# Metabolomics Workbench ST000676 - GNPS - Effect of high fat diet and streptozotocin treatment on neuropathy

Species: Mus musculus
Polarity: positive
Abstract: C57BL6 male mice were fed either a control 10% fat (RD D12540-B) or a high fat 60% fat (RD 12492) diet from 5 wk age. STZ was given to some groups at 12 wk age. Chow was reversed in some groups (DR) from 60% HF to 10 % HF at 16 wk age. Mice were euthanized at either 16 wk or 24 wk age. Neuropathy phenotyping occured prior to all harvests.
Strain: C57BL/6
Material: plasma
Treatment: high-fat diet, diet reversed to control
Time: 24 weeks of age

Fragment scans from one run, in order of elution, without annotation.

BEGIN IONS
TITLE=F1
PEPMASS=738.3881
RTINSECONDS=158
101.1075 5
102.0909 13
102.1276 89
525.1831 6
581.2427 31
637.3086 100
659.2905 5
END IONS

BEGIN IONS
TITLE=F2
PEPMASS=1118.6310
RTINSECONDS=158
341.3170 4
464.3187 5
482.3257 53
553.2505 14
553.2882 6
659.2849 6
974.4327 5
974.9320 11
974.9625 4
1118.6206 100
END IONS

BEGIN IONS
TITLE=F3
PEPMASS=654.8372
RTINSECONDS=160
337.0257 5
393.0885 5
469.1180 3
525.1826 15
526.1880 5
581.2469 53
582.2509 21
637.3095 100
638.3137 70
654.8353 3
END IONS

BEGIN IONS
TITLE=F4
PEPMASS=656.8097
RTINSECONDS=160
527.1896 8
581.2462 31
582.2486 9
583.2519 34
637.3090 97
638.3149 5
639.3168 100
640.3140 17
654.3364 13
656.8099 33
END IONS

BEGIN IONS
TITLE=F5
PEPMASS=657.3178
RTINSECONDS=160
528.1919 4
581.2465 6
582.2493 5
583.2511 10
584.2562 27
616.1776 16
637.3086 20
638.3083 19
639.3164 5
640.3185 100
END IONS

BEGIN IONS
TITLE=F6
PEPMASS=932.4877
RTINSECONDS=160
581.2457 10
637.3096 100
654.3372 50
932.4926 11
END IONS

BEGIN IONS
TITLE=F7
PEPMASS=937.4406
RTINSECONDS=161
301.1411 42
659.2903 100
937.4476 96
END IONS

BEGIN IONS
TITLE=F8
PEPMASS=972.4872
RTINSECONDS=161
581.2469 13
637.3093 100
638.3149 11
654.3359 46
972.4882 35
END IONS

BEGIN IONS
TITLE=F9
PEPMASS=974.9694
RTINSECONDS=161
581.2382 12
637.3082 100
638.3098 15
639.3187 6
654.3343 23
655.3376 3
659.2892 74
660.2924 6
966.4506 4
974.9671 87
END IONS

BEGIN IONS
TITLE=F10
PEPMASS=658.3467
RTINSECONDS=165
558.1775 7
581.2446 8
584.2499 8
585.2682 19
617.1850 100
637.3057 6
638.1693 9
638.3098 8
639.3127 11
641.3199 92
END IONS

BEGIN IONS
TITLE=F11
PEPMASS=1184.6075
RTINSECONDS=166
397.2039 5
531.2766 100
548.3043 8
637.3084 18
654.3351 8
1184.6099 63
END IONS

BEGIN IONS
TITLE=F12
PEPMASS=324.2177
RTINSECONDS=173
149.0215 39
205.0858 18
223.1055 3
263.9876 3
264.0231 4
279.1631 43
289.1723 15
289.2455 3
307.2707 5
324.2158 100
END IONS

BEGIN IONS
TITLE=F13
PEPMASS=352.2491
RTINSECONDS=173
59.0644 4
74.0984 100
88.1143 3
217.1782 4
279.1014 6
299.1361 5
352.2515 66
END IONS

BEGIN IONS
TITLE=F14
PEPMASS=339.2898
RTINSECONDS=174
59.0630 12
60.0826 3
98.9763 6
114.9613 5
135.1164 6
158.9961 6
219.0187 6
256.9685 18
294.9401 3
339.2917 100
END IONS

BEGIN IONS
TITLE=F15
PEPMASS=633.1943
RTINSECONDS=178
103.0864 3
498.1523 9
555.1487 4
557.1677 6
571.1771 14
615.1708 5
616.1771 100
END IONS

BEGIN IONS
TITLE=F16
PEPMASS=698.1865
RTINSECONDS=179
521.1451 10
594.1719 16
638.1633 100
656.1754 13
698.1807 69
END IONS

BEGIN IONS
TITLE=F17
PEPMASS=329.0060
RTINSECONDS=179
59.0622 12
80.9781 15
98.9836 95
174.9927 88
176.9849 34
250.9990 11
251.0133 11
252.9954 35
284.1940 11
329.0081 100
END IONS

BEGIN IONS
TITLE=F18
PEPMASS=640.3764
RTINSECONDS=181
102.1275 19
362.2921 2
476.8766 2
539.2776 1
543.0797 1
554.2660 2
557.4592 2
623.2823 2
623.3127 2
640.3839 100
END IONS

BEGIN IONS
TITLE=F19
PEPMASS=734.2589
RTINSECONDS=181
616.1794 100
638.1613 4
674.2382 21
734.2502 13
END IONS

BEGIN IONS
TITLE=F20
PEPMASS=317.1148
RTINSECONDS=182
98.9839 2
128.9482 2
214.9489 1
256.9650 18
258.2481 4
275.1622 2
299.1701 2
300.1450 1
300.2794 4
317.1141 100
END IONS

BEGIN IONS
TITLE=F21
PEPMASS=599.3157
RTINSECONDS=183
69.0456 14
119.0845 14
133.0630 6
263.1263 8
364.1937 4
397.1950 6
411.1958 7
531.2782 69
582.3500 7
599.3107 100
END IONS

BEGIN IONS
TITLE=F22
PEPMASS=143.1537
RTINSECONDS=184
59.0630 14
60.0459 6
83.0051 3
84.0822 10
101.1069 14
102.0932 16
125.1052 1
128.0659 1
143.1537 100
END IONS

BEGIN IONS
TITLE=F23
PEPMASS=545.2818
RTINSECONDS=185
183.0411 15
229.0027 28
379.1087 11
435.1719 100
545.2819 55
END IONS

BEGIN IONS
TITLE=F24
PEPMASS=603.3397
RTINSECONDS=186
59.0631 5
183.0344 2
184.0771 2
185.0769 2
325.2248 2
435.1747 16
545.2884 5
585.4274 4
601.4136 3
603.3357 100
END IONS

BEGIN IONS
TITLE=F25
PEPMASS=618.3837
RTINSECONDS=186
88.0780 4
88.1124 35
119.0884 2
531.2632 6
531.2906 3
545.1761 2
558.1625 4
559.1718 23
573.3195 2
618.3807 100
END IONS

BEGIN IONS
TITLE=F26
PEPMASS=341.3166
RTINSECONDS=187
59.0622 79
85.0645 15
91.0518 6
95.0853 9
152.0586 10
181.0863 6
301.1435 100
323.2253 25
324.1389 8
341.3154 95
END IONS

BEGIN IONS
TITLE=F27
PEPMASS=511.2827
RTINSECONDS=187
59.0640 4
142.9382 42
293.1913 5
325.2206 9
434.3494 5
476.2123 4
476.2523 10
494.4099 12
494.4310 7
511.2821 100
END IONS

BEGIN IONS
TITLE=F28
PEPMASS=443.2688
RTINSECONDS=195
309.2101 59
323.2267 70
327.2214 3
341.2311 2
383.2487 26
443.2664 100
END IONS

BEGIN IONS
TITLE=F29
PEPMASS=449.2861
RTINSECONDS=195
59.0619 17
104.9924 5
315.2301 5
367.2837 100
389.2652 22
449.2887 44
END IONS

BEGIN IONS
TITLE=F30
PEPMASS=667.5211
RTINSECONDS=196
309.2107 15
323.2263 14
327.2228 1
341.2405 1
383.2512 4
607.5013 12
649.5017 1
667.5212 100
END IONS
